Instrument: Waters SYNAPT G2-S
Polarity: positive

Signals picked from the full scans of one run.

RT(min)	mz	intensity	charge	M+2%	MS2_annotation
8.30	608.0371	6.8e3	-	-
8.30	518.3273	5.9e3	-	-
8.30	622.7110	5.4e3	-	-
8.30	736.9816	5.3e3	-	-
8.30	608.7042	3.6e3	-	-
8.30	637.7204	3.1e3	-	-
8.30	727.4439	3.1e3	-	-
8.30	726.4383	2.5e3	-	-
8.30	599.3623	2.0e3	-	-
8.39	534.3357	9.6e4	-	-
8.39	556.3486	8.5e4	2	-
8.39	673.4219	5.8e4	2	-
8.39	695.4344	4.0e4	2	-
8.39	811.5372	3.0e4	-	-
8.39	670.9449	1.8e4	-	-
8.39	471.2862	1.8e4	3	-
8.39	549.6693	1.7e4	-	-
8.39	564.0093	1.5e4	3	-
8.39	578.6844	8.8e3	3	-
8.39	627.3825	7.0e3	3	-
8.39	813.5017	4.8e3	-	-
8.39	703.9296	4.6e3	-	-
8.39	639.3928	4.2e3	-	-
8.45	629.3960	1.0e5	2	-
8.45	512.3240	9.3e4	-	-
8.45	494.3230	8.6e4	-	-
8.45	651.4088	7.9e4	2	-
8.45	519.9839	2.6e4	-	-
8.45	768.4826	2.5e4	2	-
8.45	626.9176	2.4e4	2	-
8.45	648.9307	1.9e4	2	-
8.45	534.6590	1.9e4	3	-
8.45	598.0331	1.4e4	3	-
8.45	790.4945	1.4e4	2	-
8.45	618.4046	1.3e4	-	-
8.45	612.7080	9.8e3	-	-
8.45	766.0046	8.4e3	-	-
8.45	735.4775	6.0e3	-	-
8.45	252.1632	2.7e3	-	-
8.45	595.3656	2.7e3	-	-
8.45	230.1496	2.4e3	-	-
8.45	303.1968	2.4e3	-	-
8.53	568.3382	4.8e5	1	-	LPC 22:6, C30H50NO7P [M+H]+
8.53	585.3697	1.3e5	2	-
8.53	607.3825	8.9e4	-	-
8.53	702.4427	7.0e4	2	-
8.53	490.3099	6.7e4	-	-
8.53	468.2971	5.6e4	-	-
8.53	724.4557	4.5e4	2	-
8.53	746.4690	3.0e4	2	-
8.53	582.8919	2.7e4	-	-
8.53	476.2909	2.1e4	-	-
8.53	490.6333	2.1e4	3	-
8.53	554.0067	1.9e4	3	-
8.53	568.6818	1.9e4	3	-
8.53	721.9772	1.6e4	-	-
8.53	819.5166	1.5e4	-	-
8.53	583.3573	1.4e4	3	-
8.53	691.4510	1.3e4	-	-
8.53	550.3275	8.9e3	-	-
8.53	646.7311	6.4e3	3	-
8.53	827.5084	5.0e3	-	-
8.53	609.3820	4.8e3	-	-
8.53	785.4866	4.4e3	-	-
8.53	683.4196	4.4e3	-	-
8.53	281.1842	3.3e3	-	-
8.53	829.5119	3.0e3	-	-
8.53	274.1764	2.4e3	-	-
8.59	542.3210	1.3e5	1	-
8.59	563.3567	9.3e4	-	-
8.59	680.4296	7.5e4	2	-
8.59	775.4898	3.0e4	2	-
8.59	655.9388	2.8e4	-	-
8.59	797.5029	2.5e4	2	-
8.59	539.3316	1.7e4	3	-
8.59	647.4252	1.6e4	2	-
8.59	678.4528	1.5e4	-	-
8.59	617.3796	1.1e4	3	-
8.59	841.5294	1.1e4	-	-
8.59	632.0540	8.0e3	3	-
8.59	601.0528	5.2e3	-	-
8.59	741.4589	4.5e3	-	-
8.59	537.6788	4.4e3	-	-
8.59	189.1486	3.6e3	-	-
8.66	636.4036	1.3e5	2	-
8.66	541.3437	9.4e4	2	-
8.66	658.4166	9.1e4	2	-
8.66	753.4771	4.4e4	2	-
8.66	509.9807	3.2e4	3	-
8.66	634.4264	2.4e4	-	-
8.66	524.6556	2.2e4	3	-
8.66	588.0290	1.9e4	3	-
8.66	625.4117	1.9e4	-	-
8.66	750.9984	1.4e4	2	-
8.66	602.7040	1.3e4	3	-
8.66	666.0758	5.6e3	-	-
8.66	147.1018	4.1e3	-	-
8.66	191.1278	4.1e3	-	-
8.66	103.0755	3.3e3	-	-
8.66	124.9647	2.7e3	-	-
8.74	592.3775	1.4e5	2	-
8.74	614.3905	1.0e5	-	-
8.74	709.4504	7.4e4	2	-
8.74	731.4640	5.0e4	2	-
8.74	589.8994	3.1e4	-	-
8.74	706.9719	2.3e4	2	-
8.74	573.3531	1.8e4	3	-
8.74	695.4242	1.8e4	1	22
8.74	826.5247	1.7e4	2	-
8.74	636.7275	9.2e3	3	-
8.74	623.3788	9.1e3	-	-
8.74	620.3971	8.8e3	-	-
8.74	159.1382	8.3e3	-	-
8.74	755.4740	6.1e3	-	-
8.74	145.1226	5.9e3	-	-
8.74	697.4361	5.8e3	-	-
8.74	653.4068	5.2e3	-	-
8.74	203.1645	4.9e3	-	-
8.74	288.1917	3.1e3	-	-
8.74	205.1433	2.8e3	-	-
8.74	237.1575	2.7e3	-	-
8.80	665.4241	1.2e5	2	-
8.80	687.4378	8.0e4	-	-
8.80	548.3513	7.6e4	-	-
8.80	782.4977	3.3e4	1	-
8.80	662.9459	3.2e4	2	-
8.80	592.7009	1.6e4	3	-
8.80	673.9122	1.3e4	-	-
8.80	780.5209	1.2e4	-	-
8.80	547.3552	9.0e3	-	-
8.80	652.4002	6.5e3	-	-
8.80	656.0746	6.1e3	3	-
8.80	671.0840	5.8e3	-	-
8.80	249.1698	2.9e3	-	-
8.89	496.3389	5.3e6	1	-	LPC 16:0, C24H50NO7P [M+H]+
8.89	519.3271	1.6e5	-	-
8.89	478.3282	1.4e5	-	-
8.89	184.0735	7.1e4	-	-
8.89	643.4114	6.9e4	-	-
8.89	104.1072	5.4e4	-	-
8.89	738.4709	4.5e4	1	-
8.89	760.4843	3.6e4	2	-
8.89	640.9331	2.3e4	-	-
8.89	735.9925	1.7e4	2	-
8.89	749.4928	9.0e3	-	-
8.89	713.4408	6.7e3	-	-
8.89	649.4169	6.0e3	-	-
8.89	131.1071	3.3e3	-	-
8.95	599.3850	1.1e5	2	-
8.95	621.3980	9.4e4	-	-
8.95	694.4450	8.1e4	2	-
8.95	526.3380	5.9e4	-	-
8.95	504.8272	3.1e4	-	-
8.95	596.9069	3.0e4	-	-
8.95	691.9669	2.5e4	2	-
8.95	811.5181	2.2e4	-	-
8.95	317.2093	1.5e4	-	-
8.95	612.0482	1.4e4	3	-
8.95	597.3734	1.3e4	-	-
8.95	725.4508	7.3e3	-	-
8.95	675.4177	6.0e3	-	-
8.95	690.4305	4.9e3	-	-
8.95	719.4464	3.4e3	-	-
9.03	522.3544	3.5e6	1	-	LPC 18:1, C26H52NO7P [M+H]+
9.03	544.3360	4.2e5	-	-	C26H52NNaO7P+
9.03	672.4321	7.3e4	2	-
9.03	577.3723	6.6e4	-	-
9.03	767.4912	3.4e4	-	-
9.03	790.0071	2.1e4	-	-
9.03	670.4547	1.9e4	-	-
9.03	683.9684	1.7e4	-	-
9.03	765.0128	1.6e4	2	-
9.03	737.4726	3.6e3	-	-
9.10	650.4191	7.6e4	-	-
9.10	628.4064	7.3e4	2	-
9.10	723.4656	5.0e4	2	-
9.10	745.4787	4.2e4	1	-
9.10	680.4193	1.6e4	1	-
9.10	731.4532	1.4e4	2	-
9.10	631.3957	1.0e4	-	-
9.10	659.4098	8.0e3	-	-
9.10	680.0947	3.5e3	-	-
9.16	606.3928	6.3e4	-	-
9.16	701.4528	5.8e4	1	-
9.16	815.5110	4.1e4	-	-
9.16	796.5133	2.3e4	1	-
9.16	698.9749	2.0e4	-	-
9.16	720.9874	1.9e4	2	-
9.16	636.3953	1.6e4	-	-
9.16	818.5258	1.6e4	-	-
9.16	794.5389	1.3e4	-	-
9.16	794.0318	7.2e3	-	-
9.16	805.0002	5.1e3	-	-
9.24	683.4327	1.1e6	-	-
9.24	595.3806	5.2e5	1	-
9.24	727.4588	4.5e5	1	9
9.24	640.4101	4.4e5	-	-
9.24	771.4849	9.2e4	1	11
9.24	685.4383	8.8e4	-	-
9.24	679.4389	4.1e4	-	-
9.24	766.5294	2.6e4	-	-
9.24	662.4481	2.1e4	-	-
9.24	676.9620	1.8e4	-	-
9.24	775.0008	1.7e4	-	-
9.24	687.4286	1.1e4	1	-
9.24	665.4147	1.1e4	-	-
9.31	551.3544	8.5e5	1	-
9.31	574.4300	1.8e5	-	-
9.31	567.3283	1.5e5	-	-
9.31	730.4726	3.0e4	1	16
9.31	752.4867	2.3e4	-	-
9.31	764.5205	1.4e4	-	-
9.31	825.5349	1.3e4	2	-
9.31	133.0863	1.0e4	-	-
9.31	760.4726	7.8e3	-	-
9.31	177.1125	6.2e3	-	-
9.31	643.9024	6.0e3	-	-
9.39	782.5678	4.7e5	1	-
9.39	808.5821	7.3e4	1	20
9.39	786.5986	6.0e4	1	24	PC 36:2, C44H84NO8P [M+H]+
9.39	184.0735	5.0e4	-	-
9.39	708.4602	3.3e4	-	-
9.39	741.4742	3.1e4	1	20
9.39	635.4138	2.9e4	-	-
9.39	761.5837	2.0e4	1	-
9.39	705.9820	1.4e4	-	-
9.39	803.5192	1.3e4	-	-
9.39	716.4472	1.2e4	2	-
9.39	756.5503	5.1e3	-	-
9.39	814.6238	3.8e3	-	-
9.46	686.4466	2.9e4	-	-
9.46	664.4333	2.3e4	-	-
9.46	395.3667	2.2e4	-	-
9.46	781.5060	1.8e4	1	-
9.46	759.9948	1.5e4	-	-
9.46	829.5331	1.3e4	-	-
9.46	786.5035	1.2e4	-	-
9.46	787.5005	1.1e4	1	-
9.46	704.4451	1.1e4	-	-
9.46	828.5459	9.1e3	-	-
9.46	794.4957	5.7e3	-	-
9.46	744.5509	5.5e3	-	-
9.46	814.5317	5.4e3	-	-
9.46	670.4212	5.3e3	-	-
9.46	734.5653	5.2e3	-	-
9.46	678.4337	5.0e3	-	-
9.46	739.4509	4.8e3	-	-
9.46	758.4714	4.4e3	-	-
9.46	792.5295	3.6e3	-	-
9.54	524.3698	3.9e6	1	-	LPC 18:0, C26H54NO7P [M+H]+
9.54	546.3517	5.5e5	1	-	LPC 18:0, C26H54NO7P [M+Na]+
9.54	813.6825	1.7e4	1	-
9.54	737.4814	1.6e4	-	-
9.54	808.5284	1.2e4	-	-
9.54	767.4806	1.1e4	-	-
9.54	815.6959	1.0e4	-	-
9.54	768.4825	9.9e3	-	-
9.54	689.5569	7.5e3	-	-
9.54	799.5017	7.2e3	-	-
9.54	689.4319	7.0e3	-	-
9.54	772.4999	6.5e3	-	-
9.54	812.5061	6.4e3	-	-
9.54	726.4632	6.4e3	-	-
9.54	838.5461	5.8e3	-	-
9.54	831.5236	5.7e3	-	-
9.54	792.5039	5.6e3	-	-
9.54	827.5396	5.5e3	-	-
9.54	729.4542	4.7e3	-	-
9.54	785.6517	4.5e3	-	-
9.54	790.5171	4.2e3	-	-
9.60	715.4654	2.0e4	1	-
9.60	642.4186	1.7e4	-	-
9.60	812.6142	1.7e4	1	-
9.60	723.4562	1.4e4	-	-
9.60	810.5222	1.3e4	-	-
9.60	787.6663	1.2e4	1	-
9.60	755.4730	1.0e4	1	-
9.60	784.5024	1.0e4	-	-
9.60	720.4534	9.7e3	-	-
9.60	759.4820	9.1e3	-	-
9.60	816.5242	8.1e3	-	-
9.60	840.5337	8.0e3	1	-
9.60	805.5037	7.6e3	-	-
9.60	682.4302	7.6e3	-	-
9.60	809.5221	7.4e3	-	-
9.60	761.4693	7.1e3	-	-
9.60	748.4826	7.1e3	-	-
9.60	730.4583	7.1e3	2	-
9.60	817.5176	7.0e3	-	-
9.60	758.4885	7.0e3	2	-
9.60	721.4464	6.7e3	-	-
9.60	726.4533	6.7e3	-	-
9.60	833.5254	6.7e3	1	80
9.60	724.4448	6.6e3	-	-
9.60	842.5565	6.6e3	1	-
9.60	844.5270	6.5e3	-	-
9.60	736.4789	6.4e3	-	-
9.60	835.6666	6.4e3	-	-
9.60	728.4684	6.2e3	-	-
9.60	717.4480	6.0e3	-	-
9.60	676.4233	5.6e3	-	-
9.60	725.4697	5.5e3	-	-
9.60	811.5986	5.4e3	-	-
9.60	778.4868	5.0e3	-	-
9.60	808.5015	4.9e3	-	-
9.60	765.5080	4.9e3	-	-
9.60	754.4942	4.9e3	-	-
9.60	780.5026	4.8e3	-	-
9.60	754.9822	4.5e3	-	-
9.60	828.5223	4.4e3	-	-
9.60	783.4793	4.4e3	-	-
9.60	722.9621	4.3e3	-	-
9.60	776.5050	4.2e3	-	-
9.60	692.4547	4.1e3	-	-
9.60	829.5122	4.1e3	-	-
9.60	784.6963	3.6e3	-	-
9.60	680.4309	3.5e3	-	-
9.60	827.0168	3.4e3	-	-
9.67	804.5496	1.8e5	1	-
9.67	820.5234	5.1e4	1	-
9.67	788.5086	1.3e4	-	-
9.67	766.4963	1.3e4	-	-
9.67	824.5478	1.2e4	1	-
9.67	846.5398	1.2e4	-	-
9.67	693.4488	1.2e4	-	-
9.67	847.5429	1.1e4	1	-
9.67	834.5958	1.1e4	1	-
9.67	825.5253	9.9e3	-	-
9.67	820.5827	9.8e3	1	-
9.67	801.5114	8.7e3	1	-
9.67	749.4701	8.7e3	1	-
9.67	751.4843	8.4e3	2	-
9.67	748.4737	8.1e3	-	-
9.67	731.4607	8.0e3	-	-
9.67	786.4910	7.8e3	-	-
9.67	775.4837	7.5e3	-	-
9.67	764.4765	7.4e3	1	-
9.67	769.4964	7.3e3	-	-
9.67	747.4667	7.3e3	-	-
9.67	757.4854	7.1e3	-	-
9.67	737.4658	7.0e3	-	-
9.67	732.4575	6.9e3	-	-
9.67	795.5119	6.6e3	-	-
9.67	702.4414	6.6e3	-	-
9.67	712.4501	6.5e3	1	80
9.67	782.5013	6.4e3	-	-
9.67	839.5408	6.1e3	-	-
9.67	762.4755	6.1e3	-	-
9.67	779.4887	6.1e3	-	-
9.67	837.5300	6.0e3	-	-
9.67	791.4953	5.8e3	-	-
9.67	699.4349	5.7e3	-	-
9.67	843.5281	5.7e3	-	-
9.67	740.4668	5.5e3	-	-
9.67	735.4747	5.5e3	-	-
9.67	819.5107	5.4e3	-	-
9.67	787.5154	5.1e3	-	-
9.67	825.0308	5.0e3	-	-
9.67	170.0966	5.0e3	-	-
9.67	710.4595	5.0e3	-	-
9.67	829.5558	4.9e3	-	-
9.67	811.0190	4.8e3	-	-
9.67	779.5139	4.8e3	-	-
9.67	814.5104	4.7e3	-	-
9.67	794.5222	4.7e3	-	-
9.67	739.4879	4.4e3	-	-
9.67	816.7122	4.3e3	-	-
9.67	695.4577	4.1e3	-	-
9.67	804.0080	4.1e3	-	-
9.67	818.5074	3.6e3	-	-
9.67	698.4317	3.5e3	-	-
9.75	306.2789	7.1e4	-	-
9.75	744.4777	1.1e4	2	-
9.75	733.4698	8.6e3	-	-
9.75	777.5000	7.4e3	-	-
9.75	813.5187	6.9e3	-	-
9.75	818.6036	6.1e3	-	-
9.75	793.5006	6.0e3	-	-
9.75	711.4493	6.0e3	-	-
9.75	778.4983	6.0e3	-	-
9.75	768.5014	5.3e3	-	-
9.75	765.4984	5.1e3	-	-
9.75	761.5021	4.2e3	-	-
9.75	845.5540	3.9e3	-	-
9.81	369.3510	7.1e4	1	-	C27H45+
9.81	830.5630	2.5e4	1	19
9.81	792.5870	1.1e4	-	-
9.81	770.5021	7.8e3	-	-
9.81	798.5113	5.7e3	-	-
9.81	793.5523	3.8e3	2	-
9.89	784.5811	9.8e4	1	-
9.89	806.5627	6.3e4	1	-	C46H80NO8P [M+H]+
9.89	732.5515	2.5e4	1	-
9.89	754.5330	2.1e4	-	-
9.95	758.5681	8.5e5	1	11	C42H81NO8P+
9.95	817.5329	4.8e3	-	-
9.95	718.4549	2.5e3	-	-
10.04	826.5337	3.4e3	-	-
10.04	805.5437	3.2e3	-	-
10.10	781.0512	1.2e4	1	-
